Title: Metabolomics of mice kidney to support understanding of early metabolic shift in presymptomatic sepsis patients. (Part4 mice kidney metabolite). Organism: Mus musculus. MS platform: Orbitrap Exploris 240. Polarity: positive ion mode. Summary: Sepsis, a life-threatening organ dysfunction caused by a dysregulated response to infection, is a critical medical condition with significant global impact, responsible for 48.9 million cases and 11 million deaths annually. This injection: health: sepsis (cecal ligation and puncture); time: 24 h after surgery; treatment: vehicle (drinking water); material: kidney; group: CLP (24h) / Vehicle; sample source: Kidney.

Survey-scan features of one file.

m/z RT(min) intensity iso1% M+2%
550.657 5.83 1.1e6 72 -
136.076 5.83 1.0e6 - -
414.253 5.83 8.7e5 53 -
221.170 5.83 7.8e5 - -
218.079 5.83 6.8e5 - -
544.255 5.83 6.8e5 - -
104.071 5.83 6.8e5 - -
629.844 5.83 3.5e5 81 -
441.246 5.83 3.0e5 - -
566.237 5.83 2.8e5 - -
234.177 5.83 2.7e5 - -
147.076 5.83 2.6e5 - -
318.166 5.83 2.4e5 - -
388.256 5.83 2.4e5 - -
297.145 5.84 1.7e6 - -
404.193 5.84 1.4e6 - -
360.213 5.84 1.2e6 - -
143.118 5.84 9.1e5 - -
340.150 5.84 7.1e5 - -
362.132 5.84 5.5e5 - -
211.105 5.84 5.2e5 - -
213.160 5.84 4.4e5 - -
613.033 5.84 4.2e5 134 -
476.265 5.84 4.0e5 - -
473.272 5.84 4.0e5 - -
562.789 5.84 3.7e5 70 -
347.206 5.84 2.9e5 - -
171.113 5.84 2.8e5 - -
310.174 5.84 2.7e5 - -
409.244 5.84 2.5e5 - -
120.081 5.85 1.6e6 - -
372.224 5.85 1.5e6 34 -
322.143 5.85 1.4e6 - -
431.219 5.85 1.3e6 40 -
247.129 5.85 1.1e6 - -
568.809 5.85 1.0e6 60 -
245.090 5.85 8.0e5 - -
345.212 5.85 7.1e5 - -
497.772 5.85 7.1e5 47 -
344.125 5.85 6.7e5 - -
265.195 5.85 6.1e5 - -
410.211 5.85 5.3e5 - -
743.442 5.85 4.9e5 - -
520.276 5.85 4.7e5 - -
373.280 5.85 4.6e5 - -
614.831 5.85 4.2e5 65 -
324.156 5.85 4.1e5 - -
361.207 5.85 4.0e5 - -
529.382 5.85 3.4e5 - -
300.155 5.85 3.3e5 - -
346.138 5.85 3.2e5 - -
389.252 5.85 3.0e5 - -
379.542 5.85 2.6e5 - -
383.190 5.85 2.4e5 - -
157.133 5.86 1.9e6 - -
416.287 5.86 1.8e6 19 -
523.257 5.86 1.5e6 57 -
373.256 5.86 1.3e6 19 -
501.315 5.86 1.2e6 - -
427.253 5.86 1.1e6 - -
549.309 5.86 1.0e6 55 -
513.642 5.86 6.5e5 80 -
423.236 5.86 4.7e5 - -
382.245 5.86 4.1e5 - -
303.064 5.86 3.7e5 - -
241.095 5.86 3.3e5 - -
320.164 5.86 3.3e5 - -
204.136 5.86 3.0e5 - -
274.176 5.87 1.6e6 12 -
87.044 5.87 1.2e6 - -
185.128 5.87 1.1e6 - -
133.049 5.87 7.5e5 - -
477.772 5.87 6.6e5 58 -
101.023 5.87 6.5e5 - -
432.282 5.87 5.7e5 19 -
296.158 5.87 5.5e5 - -
155.031 5.87 5.1e5 - -
336.724 5.87 2.5e5 - -
638.011 5.87 2.4e5 - -
290.171 5.89 1.3e6 - -
428.251 5.89 9.6e5 24 -
528.830 5.89 8.4e5 54 -
300.217 5.89 8.2e5 - -
312.153 5.89 7.9e5 - -
389.239 5.89 7.1e5 16 -
401.287 5.89 6.8e5 - -
584.339 5.89 6.6e5 81 -
550.807 5.89 5.2e5 47 -
423.579 5.89 5.2e5 - -
559.345 5.89 4.6e5 47 -
513.304 5.89 3.9e5 41 -
599.831 5.89 3.9e5 81 -
457.263 5.89 3.0e5 - -
489.304 5.89 2.7e5 - -
493.288 5.90 1.7e6 49 -
306.145 5.90 1.1e6 - -
256.850 5.90 8.2e5 - -
215.139 5.90 7.5e5 - -
556.345 5.90 6.7e5 31 43
397.219 5.90 5.8e5 - -
502.298 5.90 5.2e5 - -
522.303 5.90 4.6e5 - -
692.372 5.90 3.6e5 45 -
474.304 5.90 3.3e5 - -
613.643 5.90 2.9e5 - -
359.229 5.91 1.7e6 18 -
331.198 5.91 1.1e6 14 67
629.325 5.91 7.4e5 22 -
488.211 5.91 6.0e5 46 -
403.266 5.91 4.7e5 - -
349.227 5.91 3.9e5 - -
381.211 5.91 3.8e5 - -
375.260 5.91 3.2e5 - -
435.281 5.91 3.1e5 - -
478.775 5.91 3.1e5 50 -
424.699 5.91 3.0e5 53 -
501.754 5.92 1.8e6 56 -
253.128 5.92 9.7e5 - -
528.788 5.92 7.7e5 56 -
318.202 5.92 7.2e5 - -
489.267 5.92 5.3e5 - -
300.170 5.92 5.2e5 - -
281.099 5.92 5.2e5 - -
340.185 5.92 4.0e5 - -
599.334 5.92 3.8e5 - -
269.160 5.92 3.4e5 - -
414.237 5.92 3.3e5 - -
607.855 5.92 3.2e5 - -
407.185 5.92 3.2e5 - -
369.175 5.92 2.7e5 - -
407.750 5.92 2.5e5 - -
347.192 5.92 2.4e5 - -
373.281 5.93 1.4e6 19 -
326.169 5.93 5.2e5 - -
437.251 5.93 4.6e5 - -
536.761 5.93 4.1e5 49 -
564.325 5.93 3.3e5 52 -
350.171 5.93 3.2e5 - -
439.225 5.94 1.1e6 46 -
242.666 5.94 6.4e5 - -
345.145 5.94 4.7e5 - -
85.065 5.94 3.9e5 - -
484.323 5.94 3.4e5 - -
363.766 5.94 3.1e5 - -
360.213 5.94 2.9e5 - -
466.275 5.94 2.8e5 - -
462.930 5.94 2.8e5 - -
460.290 5.94 2.7e5 - -
159.102 5.94 2.7e5 - -
727.871 5.94 2.7e5 - -
499.254 5.94 2.4e5 - -
584.839 5.95 1.2e6 61 -
237.123 5.95 1.2e6 - -
300.099 5.95 9.2e5 - -
486.304 5.95 6.7e5 - -
557.809 5.95 6.5e5 52 -
313.122 5.95 6.0e5 - -
755.077 5.95 6.0e5 134 -
388.219 5.95 5.5e5 25 -
394.744 5.95 4.8e5 - -
175.123 5.95 4.7e5 - -
268.184 5.95 4.2e5 - -
614.807 5.95 4.2e5 62 -
344.211 5.95 4.1e5 - -
261.090 5.95 3.4e5 - -
497.234 5.95 3.3e5 - -
621.839 5.95 2.7e5 - -
535.361 5.95 2.6e5 - -
584.364 5.95 2.4e5 - -
518.355 5.96 1.3e6 - -
657.320 5.96 6.5e5 - -
579.326 5.96 5.9e5 - -
503.319 5.96 3.8e5 - -
652.851 5.96 3.3e5 72 -
526.863 5.96 2.8e5 46 -
613.859 5.96 2.8e5 50 -
435.570 5.96 2.6e5 - -
361.198 5.97 1.4e6 - -
831.421 5.97 8.1e5 40 12
331.198 5.97 7.6e5 - -
268.127 5.97 7.5e5 - -
601.367 5.97 6.9e5 - -
353.180 5.97 5.1e5 - -
345.213 5.97 5.0e5 - -
325.139 5.97 4.7e5 - -
853.403 5.97 4.2e5 40 -
293.190 5.97 4.1e5 - -
425.251 5.97 3.8e5 - -
548.767 5.97 3.5e5 - -
462.290 5.97 3.4e5 - -
369.213 5.97 3.0e5 - -
426.737 5.97 2.9e5 - -
528.302 5.97 2.7e5 - -
471.257 5.97 2.6e5 - -
246.145 5.99 1.8e6 - -
482.782 5.99 9.8e5 59 -
542.293 5.99 8.9e5 - -
283.126 5.99 7.3e5 - -
444.293 5.99 4.8e5 23 -
601.335 5.99 4.7e5 27 -
333.143 5.99 3.9e5 - -
403.254 5.99 3.8e5 - -
428.261 5.99 3.7e5 - -
433.302 5.99 3.7e5 - -
185.128 5.99 3.7e5 - -
460.276 5.99 3.2e5 - -
197.128 5.99 2.9e5 - -
709.857 5.99 2.7e5 65 -
476.308 5.99 2.5e5 - -
254.094 6.00 1.5e6 - -
435.282 6.00 1.1e6 - -
451.248 6.00 1.0e6 45 -
87.100 6.00 8.0e5 - -
332.218 6.00 8.0e5 18 -
427.253 6.00 5.4e5 - -
204.136 6.00 4.3e5 - -
241.095 6.00 4.0e5 - -
387.224 6.00 3.4e5 - -
580.955 6.00 3.1e5 - -
503.793 6.00 2.9e5 - -
488.756 6.00 2.7e5 - -
251.106 6.01 1.2e6 - -
576.020 6.01 8.3e5 110 -
256.175 6.01 8.3e5 - -
133.086 6.01 5.8e5 - -
215.139 6.01 5.2e5 - -
120.065 6.01 4.1e5 - -
462.238 6.01 3.5e5 - -
507.269 6.01 3.3e5 39 -
519.788 6.01 3.3e5 64 -
621.382 6.01 2.8e5 - -
304.187 6.02 1.9e6 15 -
317.179 6.02 7.3e5 47 -
359.229 6.02 6.9e5 - -
478.337 6.02 6.1e5 - -
364.755 6.02 5.7e5 - -
538.810 6.02 5.4e5 - -
229.118 6.02 5.3e5 - -
201.123 6.02 4.9e5 - -
269.111 6.02 4.5e5 - -
383.881 6.02 3.1e5 - -
575.320 6.02 3.0e5 - -
379.711 6.02 2.9e5 - -
569.851 6.02 2.6e5 - -
219.134 6.03 1.5e6 - -
302.207 6.03 1.3e6 17 -
326.169 6.03 9.3e5 - -
384.214 6.03 8.9e5 66 -
401.287 6.03 8.3e5 19 -
365.218 6.03 6.2e5 - -
439.224 6.03 6.0e5 - -
728.874 6.03 5.9e5 73 -
649.023 6.03 5.5e5 62 -
290.171 6.03 5.1e5 - -
510.268 6.03 4.9e5 73 -
486.253 6.03 4.9e5 59 -
171.113 6.03 4.8e5 - -
526.361 6.03 3.7e5 - -
351.243 6.03 3.7e5 66 -
324.190 6.03 3.2e5 - -
428.773 6.04 1.0e6 41 -
474.292 6.04 7.7e5 - -
581.869 6.04 5.2e5 76 -
221.095 6.04 5.2e5 - -
283.176 6.04 5.1e5 - -
434.249 6.04 4.9e5 - -
628.378 6.04 4.9e5 - -
488.320 6.04 4.2e5 29 -
553.802 6.04 3.7e5 53 -
458.334 6.04 2.9e5 - -
383.216 6.04 2.8e5 - -
292.133 6.05 1.5e6 - -
430.303 6.05 1.3e6 21 -
502.324 6.05 7.9e5 - -
428.274 6.05 6.4e5 - -
431.262 6.05 6.4e5 - -
104.053 6.05 5.8e5 - -
332.182 6.05 5.6e5 - -
570.349 6.05 5.6e5 63 -
306.179 6.05 5.4e5 35 -
467.223 6.05 5.1e5 - -
428.525 6.05 4.7e5 - -
445.241 6.05 4.4e5 - -
331.198 6.05 4.1e5 - -
313.186 6.05 3.7e5 - -
654.358 6.05 3.5e5 - -
416.229 6.05 2.5e5 - -
570.697 6.06 1.4e6 78 -
501.340 6.06 1.2e6 - -
479.296 6.06 8.2e5 49 -
456.767 6.06 7.4e5 37 -
643.342 6.06 7.1e5 - -
116.071 6.06 5.8e5 - -
587.315 6.06 5.1e5 - -
451.266 6.06 4.8e5 - -
442.757 6.06 4.5e5 - -
453.259 6.06 4.4e5 - -
375.187 6.06 4.1e5 - -
502.786 6.06 3.9e5 - -
641.363 6.06 3.7e5 - -
432.246 6.06 3.6e5 - -
293.153 6.06 3.3e5 - -
336.159 6.06 3.1e5 - -
536.829 6.06 2.9e5 - -
499.786 6.06 2.7e5 63 -
282.143 6.06 2.7e5 - -
611.351 6.06 2.6e5 - -
260.161 6.08 1.6e6 - -
404.920 6.08 1.4e6 82 -
592.816 6.08 8.9e5 53 -
363.201 6.08 7.0e5 - -
242.150 6.08 6.6e5 - -
244.154 6.08 6.3e5 - -
490.306 6.08 6.0e5 - -
275.099 6.08 4.8e5 - -
350.172 6.08 4.3e5 - -
434.774 6.08 4.2e5 - -
491.260 6.08 4.0e5 - -
490.743 6.08 2.7e5 - -
346.197 6.08 2.6e5 - -
393.225 6.09 1.4e6 - -
471.256 6.09 9.1e5 22 -
515.283 6.09 7.2e5 - -
435.272 6.09 6.3e5 - -
407.266 6.09 5.9e5 27 -
537.264 6.09 5.7e5 - -
263.103 6.09 5.2e5 - -
493.238 6.09 5.0e5 21 -
135.102 6.09 3.3e5 - -
642.394 6.09 3.0e5 - -
300.199 6.10 1.7e6 35 -
656.391 6.10 1.6e6 68 -
352.187 6.10 1.4e6 - -
347.208 6.10 1.1e6 - -
374.169 6.10 8.9e5 - -
386.719 6.10 7.2e5 47 -
574.831 6.10 7.2e5 69 -
576.039 6.10 7.0e5 85 -
265.177 6.10 6.5e5 - -
614.675 6.10 6.1e5 58 -
361.209 6.10 5.7e5 - -
350.216 6.10 5.2e5 - -
430.266 6.10 4.6e5 - -
382.198 6.10 4.3e5 - -
383.190 6.10 3.9e5 - -
557.341 6.10 3.6e5 - -
542.335 6.10 3.5e5 - -
372.190 6.10 3.3e5 - -
511.250 6.10 3.2e5 - -
632.346 6.10 3.1e5 - -
415.260 6.10 3.0e5 - -
599.391 6.11 1.6e6 34 -
630.863 6.11 1.2e6 61 -
529.346 6.11 1.1e6 29 -
613.331 6.11 9.6e5 47 23
420.911 6.11 8.0e5 80 -
349.697 6.11 7.7e5 30 -
449.261 6.11 6.2e5 45 -
635.312 6.11 5.4e5 - -
548.614 6.11 4.8e5 105 -
318.148 6.11 3.9e5 - -
388.255 6.11 3.7e5 - -
354.200 6.11 3.6e5 - -
587.300 6.11 3.4e5 90 -
388.228 6.11 3.1e5 - -
389.203 6.11 2.8e5 - -
223.117 6.11 2.6e5 - -
409.244 6.11 2.5e5 - -
253.152 6.12 1.7e6 - -
461.334 6.12 1.2e6 - -
261.144 6.12 1.2e6 - -
428.772 6.12 6.5e5 - -
213.160 6.12 5.4e5 - -
277.118 6.12 5.1e5 - -
316.127 6.12 5.0e5 - -
705.761 6.12 4.3e5 103 -
557.372 6.12 4.1e5 - -
575.369 6.12 3.8e5 - -
506.273 6.12 2.6e5 - -
432.279 6.12 2.6e5 - -
223.108 6.13 1.5e6 - -
676.358 6.13 1.4e6 65 -
458.309 6.13 1.2e6 27 -
375.214 6.13 9.7e5 - -
322.176 6.13 7.4e5 - -
601.330 6.13 6.6e5 60 -
502.289 6.13 6.2e5 53 -
306.148 6.13 5.6e5 - -
545.623 6.13 4.9e5 102 -
465.275 6.13 3.6e5 - -
494.297 6.13 3.4e5 - -
634.900 6.13 3.1e5 117 -
348.177 6.13 3.1e5 - -
328.129 6.13 2.7e5 - -
428.251 6.13 2.6e5 - -
408.235 6.14 1.9e6 40 -
484.733 6.14 1.3e6 51 -
276.134 6.14 1.3e6 14 -
132.102 6.14 9.8e5 - -
164.074 6.14 9.1e5 - -
